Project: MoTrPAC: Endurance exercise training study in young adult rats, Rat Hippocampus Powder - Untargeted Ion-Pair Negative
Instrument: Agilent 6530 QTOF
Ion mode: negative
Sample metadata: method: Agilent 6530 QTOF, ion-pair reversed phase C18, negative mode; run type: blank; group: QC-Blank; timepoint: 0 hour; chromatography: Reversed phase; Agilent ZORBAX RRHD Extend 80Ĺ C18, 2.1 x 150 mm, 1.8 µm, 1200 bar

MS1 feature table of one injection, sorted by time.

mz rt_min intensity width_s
337.237 17.29 7.7e2 13
758.550 17.29 7.3e2 5
495.334 17.29 7.2e2 8
952.601 17.29 6.8e2 11
758.651 17.29 6.5e2 21
969.567 17.30 1.6e3 6
447.035 17.30 1.2e3 18
826.602 17.30 9.9e2 13
952.527 17.30 8.8e2 15
972.630 17.30 8.5e2 7
1024.554 17.30 8.3e2 11
965.575 17.32 1.4e3 6
883.744 17.32 9.5e2 7
827.601 17.32 9.3e2 9
890.652 17.32 8.7e2 10
1142.507 17.32 8.0e2 12
491.323 17.34 1.4e3 39
714.620 17.34 1.0e3 6
489.023 17.34 7.3e2 9
751.554 17.34 6.6e2 9
836.623 17.35 1.2e3 33
902.596 17.35 1.0e3 30
786.593 17.35 8.9e2 5
904.521 17.35 8.5e2 6
1014.508 17.35 8.5e2 10
755.518 17.35 7.2e2 8
832.669 17.37 1.4e3 4
671.630 17.37 1.2e3 30
748.602 17.37 1.1e3 10
879.656 17.37 1.0e3 12
904.464 17.37 1.0e3 42
1025.565 17.37 8.5e2 13
927.578 17.37 6.7e2 6
969.525 17.39 1.5e3 10
748.610 17.39 1.2e3 29
925.561 17.39 1.2e3 12
892.617 17.39 9.8e2 5
748.529 17.39 9.5e2 13
883.806 17.39 7.3e2 6
799.686 17.39 6.6e2 9
